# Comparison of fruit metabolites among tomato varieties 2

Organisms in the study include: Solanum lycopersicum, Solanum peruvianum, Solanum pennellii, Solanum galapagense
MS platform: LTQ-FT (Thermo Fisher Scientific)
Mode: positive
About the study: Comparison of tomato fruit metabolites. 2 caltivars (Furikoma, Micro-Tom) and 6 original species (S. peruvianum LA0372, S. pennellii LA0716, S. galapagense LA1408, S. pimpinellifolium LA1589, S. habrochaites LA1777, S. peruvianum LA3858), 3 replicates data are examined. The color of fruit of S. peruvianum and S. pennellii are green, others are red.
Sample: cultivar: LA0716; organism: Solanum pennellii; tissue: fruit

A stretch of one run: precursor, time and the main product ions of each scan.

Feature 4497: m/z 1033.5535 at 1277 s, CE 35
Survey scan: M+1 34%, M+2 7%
396.2949=252; 397.4095=357; 400.3788=15; 414.3403=845; 415.3464=999; 435.2446=97; 559.6835=41; 576.4852=112; 577.3529=391; 739.4639=91; 900.7101=47; 901.5361=128; 1015.1377=34; 1015.7426=35

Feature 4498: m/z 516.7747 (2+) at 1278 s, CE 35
200.1808=248; 207.2077=126; 300.9634=129; 313.1429=163; 352.0399=270; 354.6570=323; 369.2266=183; 371.4218=176; 428.1217=145; 498.1794=999; 498.8840=334; 500.2800=279; 632.4218=427; 717.1967=349

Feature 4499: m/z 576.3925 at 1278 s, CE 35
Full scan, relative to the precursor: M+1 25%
173.0934=43; 185.1909=24; 187.0392=31; 199.2342=31; 213.1621=15; 255.2648=999; 273.1916=155; 276.2142=16; 368.4329=42; 386.3786=28; 396.3329=529; 414.3260=819; 435.2990=141; 558.4310=44

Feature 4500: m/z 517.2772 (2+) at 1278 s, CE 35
321.9960=276; 355.2478=778; 363.0544=321; 425.3939=280; 430.8434=406; 435.9528=761; 437.1025=753; 480.3475=378; 481.2104=275; 486.4483=317; 499.1186=999; 507.9842=458; 693.7122=523; 853.4478=359

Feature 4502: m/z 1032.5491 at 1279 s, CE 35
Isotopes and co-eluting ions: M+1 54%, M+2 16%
368.3608=17; 396.3811=313; 399.1963=19; 414.4312=999; 435.1711=35; 558.4182=32; 576.5042=360; 738.4781=69; 870.5281=23; 900.3809=160; 1014.4227=66

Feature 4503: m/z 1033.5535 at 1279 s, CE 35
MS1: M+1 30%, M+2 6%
369.3847=45; 396.4034=276; 414.3434=999; 415.4511=885; 435.2591=36; 436.3000=49; 559.3496=45; 576.4283=280; 577.4062=480; 739.5491=110; 870.8595=44; 900.4340=38; 901.4396=118; 1015.4805=96

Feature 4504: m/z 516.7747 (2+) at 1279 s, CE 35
354.1689=189; 377.6130=247; 385.1964=155; 443.4267=230; 455.9156=292; 480.3891=302; 498.3912=999; 499.3073=544; 500.7872=192; 503.9526=172; 540.9328=169; 628.4368=174; 693.8636=215; 709.5257=343

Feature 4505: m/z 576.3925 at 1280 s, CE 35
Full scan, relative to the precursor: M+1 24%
173.1949=56; 187.1534=25; 199.1699=27; 253.1923=18; 255.2285=999; 273.2558=160; 288.2654=18; 368.4301=49; 386.3058=22; 396.3907=521; 414.3613=765; 435.1395=145; 548.4361=18; 558.4140=105

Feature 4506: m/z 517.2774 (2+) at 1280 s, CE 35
325.2050=293; 355.0972=291; 436.0908=999; 443.3142=153; 463.0139=168; 470.7447=202; 480.9980=351; 498.5753=155; 499.3104=518; 500.6902=460; 508.4913=339; 629.0435=325; 695.0885=177; 852.1423=152

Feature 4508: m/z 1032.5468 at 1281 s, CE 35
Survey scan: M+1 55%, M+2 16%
368.4324=19; 381.3289=11; 386.3544=22; 396.4366=330; 414.3535=999; 417.4198=13; 435.2570=34; 576.4370=389; 738.4135=44; 754.0620=11; 870.3455=40; 887.0144=15; 900.4302=138; 1014.4336=127

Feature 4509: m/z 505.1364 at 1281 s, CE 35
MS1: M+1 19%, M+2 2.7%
162.9674=100; 181.0553=62; 325.0277=124; 376.1714=47; 383.3314=50; 415.1755=71; 417.2898=61; 430.2863=181; 444.3373=999; 445.3843=325; 469.0388=77; 486.3162=93; 487.2442=228; 488.2793=45

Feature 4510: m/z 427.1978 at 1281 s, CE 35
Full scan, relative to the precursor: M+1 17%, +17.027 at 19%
247.0728=191; 255.3176=315; 280.8759=154; 308.2531=194; 322.2857=130; 326.3289=144; 333.3110=192; 339.2198=118; 400.2043=130; 407.2874=316; 408.8529=863; 409.4767=826; 410.1819=216; 417.7762=999

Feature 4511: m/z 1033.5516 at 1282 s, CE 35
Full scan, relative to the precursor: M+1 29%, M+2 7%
379.3446=29; 396.3250=412; 397.3165=382; 414.3191=926; 415.4444=999; 436.4932=53; 576.3516=227; 577.3962=489; 738.5579=37; 739.4515=32; 853.6313=28; 901.4072=277; 1015.4327=235; 1016.4490=61

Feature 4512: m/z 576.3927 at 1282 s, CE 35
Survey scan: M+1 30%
173.2050=44; 199.2370=30; 255.3054=999; 273.3046=121; 276.2520=29; 325.1666=65; 368.3323=30; 396.3911=577; 414.3244=706; 435.3116=208; 439.3121=34; 462.1522=48; 547.2382=41; 558.3950=366

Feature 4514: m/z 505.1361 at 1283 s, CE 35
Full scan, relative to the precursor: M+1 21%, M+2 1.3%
163.0464=175; 181.1371=56; 324.9055=266; 342.9088=41; 357.3253=41; 430.3031=203; 431.4267=60; 444.2941=999; 445.4445=340; 469.0083=43; 473.2390=131; 486.3838=184; 487.2602=287; 488.2893=104

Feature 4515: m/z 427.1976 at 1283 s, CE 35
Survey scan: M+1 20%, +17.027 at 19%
219.2653=275; 287.2045=218; 311.1907=224; 317.2168=432; 341.3720=252; 347.2281=359; 363.1128=281; 365.4109=606; 377.9906=300; 385.2155=427; 396.3976=238; 408.4214=414; 409.4905=999; 417.7881=538

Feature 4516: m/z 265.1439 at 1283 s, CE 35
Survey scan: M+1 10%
151.0971=39; 163.2052=51; 181.0676=39; 185.1264=40; 201.2373=63; 203.1738=36; 205.1845=146; 209.1093=167; 219.1285=52; 229.2214=86; 237.1639=35; 238.0193=52; 247.1222=999; 248.1972=40

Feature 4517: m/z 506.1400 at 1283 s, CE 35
228.1543=325; 246.2041=651; 341.1922=211; 344.1735=760; 377.1823=193; 431.2176=678; 442.1557=185; 445.3336=222; 446.0979=214; 460.3140=186; 461.7188=322; 474.2876=223; 488.3467=999; 489.2268=174

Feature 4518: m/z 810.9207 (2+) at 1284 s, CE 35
666.0200=122; 680.0261=448; 681.0104=57; 722.4218=95; 723.0865=71; 727.6347=60; 736.5674=999; 737.3626=74; 788.0654=167; 793.2516=53; 1065.4241=82; 1164.5182=146; 1165.5000=104; 1221.4044=88

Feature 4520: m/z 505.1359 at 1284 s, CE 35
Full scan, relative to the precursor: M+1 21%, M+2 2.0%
163.1725=280; 181.0639=98; 268.9746=60; 318.2221=62; 324.9222=192; 415.6618=56; 430.4799=256; 431.5226=89; 444.3786=999; 445.4294=296; 455.3754=57; 469.1764=54; 486.3273=209; 487.1603=228

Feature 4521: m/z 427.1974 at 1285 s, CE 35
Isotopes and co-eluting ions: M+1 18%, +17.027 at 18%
253.2918=177; 264.2201=158; 265.1881=298; 333.7574=168; 346.9838=288; 355.0589=207; 362.3720=330; 365.3183=152; 381.3516=207; 405.4162=156; 406.4379=335; 409.1750=999; 410.2759=211; 414.8053=164

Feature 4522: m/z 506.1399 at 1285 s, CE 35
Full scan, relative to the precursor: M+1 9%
246.0452=172; 344.2083=369; 375.2032=178; 377.1523=312; 403.2223=294; 430.8020=526; 431.4501=241; 445.2834=320; 446.1687=265; 451.5468=224; 487.6739=342; 488.3072=999; 489.4107=312; 496.8052=209

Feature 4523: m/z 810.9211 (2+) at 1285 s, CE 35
666.0157=140; 680.1133=796; 722.5916=166; 727.7994=72; 736.3768=999; 737.0899=623; 788.1247=318; 793.2318=100; 994.4941=64; 1065.3894=121; 1164.4756=270; 1165.5029=148; 1221.5378=129; 1222.6121=62

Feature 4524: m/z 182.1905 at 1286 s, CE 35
83.1734=62; 98.1618=11; 100.1141=999

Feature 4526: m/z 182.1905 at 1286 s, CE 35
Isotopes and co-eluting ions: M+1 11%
55.1413=18; 83.1433=80; 98.1267=13; 100.0766=999

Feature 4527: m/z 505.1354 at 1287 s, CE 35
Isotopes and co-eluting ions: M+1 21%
270.1996=179; 325.2238=185; 411.9875=137; 415.4619=125; 430.3298=366; 431.4018=271; 442.8533=138; 444.4526=999; 445.3796=747; 451.1255=135; 469.2808=118; 473.3556=196; 486.5940=318; 487.2336=570

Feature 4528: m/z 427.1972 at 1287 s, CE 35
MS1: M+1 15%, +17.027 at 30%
171.1903=168; 179.9377=177; 235.8661=292; 265.0512=205; 281.2746=179; 283.1183=213; 307.1389=196; 322.2987=279; 381.3365=334; 385.2955=195; 399.3677=630; 407.1484=435; 409.2767=999; 411.3326=307

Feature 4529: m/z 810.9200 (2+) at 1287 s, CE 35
666.0063=127; 680.0750=485; 680.8986=60; 722.6005=122; 727.7444=49; 736.5628=999; 737.4235=132; 788.0613=179; 793.4485=56; 1065.4591=76; 1066.5583=41; 1164.5470=154; 1165.5933=100; 1221.5825=70

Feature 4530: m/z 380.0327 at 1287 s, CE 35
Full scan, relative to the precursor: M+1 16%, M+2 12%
311.9321=999

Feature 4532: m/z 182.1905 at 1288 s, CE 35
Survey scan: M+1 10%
55.0957=11; 83.1222=67; 100.1302=999

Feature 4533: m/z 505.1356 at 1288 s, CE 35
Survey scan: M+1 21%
270.0563=57; 273.2751=51; 324.7510=46; 343.2818=41; 374.7074=53; 412.7115=62; 430.2934=999; 431.3319=372; 444.3075=409; 445.3360=297; 455.2933=59; 469.1953=83; 486.3300=190; 487.2418=362

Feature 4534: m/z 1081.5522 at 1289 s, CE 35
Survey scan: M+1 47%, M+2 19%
706.7302=229; 811.2224=433; 815.5710=425; 836.6260=679; 890.7909=389; 897.4194=869; 919.5311=999; 1000.3771=473; 1022.3896=256; 1031.6465=300; 1063.9016=515; 1064.9053=609

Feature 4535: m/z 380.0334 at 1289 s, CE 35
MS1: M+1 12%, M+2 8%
311.9559=999

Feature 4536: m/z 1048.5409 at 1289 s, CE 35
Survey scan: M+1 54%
384.4460=52; 394.3415=72; 412.3846=326; 430.3231=303; 435.2059=86; 574.4143=244; 592.4125=338; 724.4915=47; 736.2815=49; 886.5350=219; 898.2780=78; 916.3721=241; 1030.3467=999; 1031.3646=103

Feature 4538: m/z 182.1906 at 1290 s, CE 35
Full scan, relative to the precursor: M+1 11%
83.1710=65; 98.1738=14; 100.0733=999

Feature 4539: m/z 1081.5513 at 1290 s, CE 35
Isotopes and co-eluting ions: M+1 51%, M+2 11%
531.1197=224; 727.5060=131; 754.7505=187; 843.2643=178; 897.4117=999; 919.7340=329; 925.7549=211; 948.6042=250; 983.4751=218; 1008.4755=419; 1018.6343=452; 1020.4482=271; 1034.3218=263; 1063.2292=916

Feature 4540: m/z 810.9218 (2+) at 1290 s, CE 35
666.0692=278; 679.8848=621; 680.4996=417; 722.3160=132; 723.0441=122; 736.3135=999; 736.9398=849; 788.1194=356; 793.5733=114; 1065.4458=128; 1164.5122=321; 1165.5437=205; 1221.4524=110; 1222.4774=77

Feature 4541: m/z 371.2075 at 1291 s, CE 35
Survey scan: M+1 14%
133.1194=19; 135.0721=12; 149.1675=14; 151.1952=56; 165.1622=50; 191.2226=60; 209.1708=999; 296.2959=12; 335.1787=13; 339.2110=57; 353.2709=52

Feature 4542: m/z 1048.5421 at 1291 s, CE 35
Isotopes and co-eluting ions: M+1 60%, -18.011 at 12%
394.3689=60; 412.3161=246; 430.3732=245; 435.2030=61; 574.3481=188; 592.3739=220; 724.3022=26; 754.4316=67; 868.4186=61; 886.4283=153; 898.3081=65; 916.4471=202; 1030.3724=999; 1031.4358=108

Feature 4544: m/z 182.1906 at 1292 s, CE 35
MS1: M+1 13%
83.1800=51; 98.0349=11; 100.0850=999

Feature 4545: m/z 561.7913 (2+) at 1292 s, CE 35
378.9879=302; 381.3683=244; 398.9308=999; 399.6744=373; 400.3967=561; 474.7527=619; 480.3170=270; 525.3886=295; 533.4459=614; 542.9420=647; 544.1235=728; 544.9199=304; 553.2831=266; 665.3914=235

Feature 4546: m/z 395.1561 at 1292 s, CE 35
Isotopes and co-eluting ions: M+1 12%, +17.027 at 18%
126.1147=141; 200.1808=183; 214.9176=142; 231.0826=586; 240.9848=313; 264.9780=370; 308.2249=213; 319.6803=369; 351.3960=458; 363.3235=527; 366.7886=467; 376.4156=999; 377.2445=146; 380.4359=175

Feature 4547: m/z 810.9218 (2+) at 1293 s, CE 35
665.8266=70; 666.4875=75; 679.7979=292; 680.4581=272; 722.3537=98; 723.0829=68; 736.5372=999; 737.3885=97; 787.7784=105; 788.5643=105; 1065.4552=68; 1164.5486=167; 1165.5820=89; 1221.5482=72

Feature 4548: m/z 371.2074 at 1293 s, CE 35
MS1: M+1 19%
149.0570=20; 173.0921=13; 191.2070=86; 193.2365=15; 209.1935=999; 233.2204=33; 296.2098=20; 311.1850=24; 324.9648=18; 327.2968=17; 339.0714=24; 353.0406=63; 355.2008=11; 362.0872=23

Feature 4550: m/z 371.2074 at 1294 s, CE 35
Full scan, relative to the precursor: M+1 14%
121.0657=11; 133.1790=168; 137.0873=14; 165.1385=32; 191.2161=170; 193.1851=10; 209.1566=999; 327.2071=11; 329.2963=10; 335.1535=11; 343.2634=13; 353.1522=91; 362.3387=21

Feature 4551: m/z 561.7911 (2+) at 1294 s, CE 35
380.3801=190; 399.1960=871; 432.5270=303; 474.2861=318; 475.1375=835; 480.2678=227; 481.5038=201; 491.9875=185; 507.3041=261; 529.1046=199; 533.5027=999; 538.6173=226; 543.1867=655; 544.3439=463

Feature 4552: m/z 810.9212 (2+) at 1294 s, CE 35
665.8089=98; 679.9914=583; 680.9022=68; 722.3450=66; 727.5875=63; 736.5251=999; 737.4460=120; 787.8186=95; 788.5939=91; 793.2047=81; 1065.4783=64; 1164.5017=174; 1165.4899=129; 1221.5619=61

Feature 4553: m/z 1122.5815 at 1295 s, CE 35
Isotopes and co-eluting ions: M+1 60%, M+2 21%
383.2889=15; 412.4135=15; 430.2053=13; 574.3887=15; 990.0964=16; 1001.4043=27; 1030.4609=108; 1048.4072=999; 1061.4634=40; 1062.5029=90; 1104.4447=81

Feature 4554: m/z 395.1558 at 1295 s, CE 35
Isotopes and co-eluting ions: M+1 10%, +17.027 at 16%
126.9506=212; 131.0347=350; 192.1120=222; 227.2071=292; 294.9172=247; 308.7993=227; 318.2547=271; 321.3332=223; 353.1914=188; 357.7046=754; 363.2908=999; 377.3515=631; 380.2435=507; 386.2021=237

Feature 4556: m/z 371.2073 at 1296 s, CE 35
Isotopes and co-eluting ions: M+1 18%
133.1689=406; 147.1822=11; 149.1725=19; 173.1919=45; 191.1788=432; 209.0382=999; 290.0907=15; 353.0513=76

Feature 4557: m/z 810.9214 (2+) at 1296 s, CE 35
666.0574=123; 680.0297=518; 680.9506=59; 722.6121=144; 727.8790=49; 736.5510=999; 737.3646=101; 788.1100=185; 793.0221=60; 794.0710=49; 1065.3625=74; 1164.5292=174; 1165.5714=95; 1221.4722=72

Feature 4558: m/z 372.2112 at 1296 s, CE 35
209.9263=334; 254.1366=238; 278.1248=248; 291.3091=196; 296.1229=284; 307.1914=225; 313.0542=516; 321.2950=352; 326.0649=396; 327.3311=287; 351.8897=676; 354.2056=999; 359.8987=300; 362.9085=217

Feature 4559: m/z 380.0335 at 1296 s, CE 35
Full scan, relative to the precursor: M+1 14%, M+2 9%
311.9266=999

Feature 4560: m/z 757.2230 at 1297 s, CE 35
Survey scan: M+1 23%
317.1636=999; 329.2857=16; 359.2214=79; 405.9704=17; 449.0561=98; 461.0819=16; 462.9852=20; 479.0187=105; 595.3016=20; 610.8193=89; 624.5225=34; 625.1492=80; 738.4246=194; 739.4860=61

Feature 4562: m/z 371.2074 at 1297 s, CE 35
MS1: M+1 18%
133.1584=610; 163.1360=37; 173.0548=37; 177.1521=22; 191.1862=308; 209.0334=999; 259.0726=36; 261.0915=48; 290.8863=37; 295.0885=42; 306.3105=25; 327.1840=24; 339.7918=35; 352.8579=124

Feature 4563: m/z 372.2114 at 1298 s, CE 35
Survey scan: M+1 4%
197.7800=361; 227.8755=216; 239.2363=373; 240.1068=352; 282.0412=338; 283.2657=308; 286.0839=202; 290.8136=624; 328.0039=258; 340.1265=212; 342.3901=168; 352.0255=999; 354.1242=730; 363.2183=440

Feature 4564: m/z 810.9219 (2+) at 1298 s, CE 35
666.0193=176; 679.8646=500; 680.5123=321; 722.6326=197; 727.6835=65; 736.3618=999; 736.9965=653; 788.0421=246; 793.5672=92; 1065.3966=107; 1164.5283=255; 1165.5679=152; 1221.4827=104; 1222.4897=66

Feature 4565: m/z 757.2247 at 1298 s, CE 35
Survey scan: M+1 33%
317.0986=999; 329.0648=27; 359.1166=96; 449.1122=120; 462.8926=51; 479.0147=132; 594.8232=34; 610.4044=34; 611.0356=92; 624.3691=36; 625.0037=209; 708.1050=34; 738.3924=262; 739.5720=136

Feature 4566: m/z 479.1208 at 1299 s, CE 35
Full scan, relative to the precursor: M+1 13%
317.0853=999

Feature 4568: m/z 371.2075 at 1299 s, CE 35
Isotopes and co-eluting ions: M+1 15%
133.0866=332; 137.1044=34; 146.9251=28; 173.1788=27; 191.1646=376; 209.0093=999; 267.9187=54; 281.2159=94; 295.2824=95; 297.2848=55; 311.1489=30; 311.7711=32; 321.0530=34; 352.9811=60
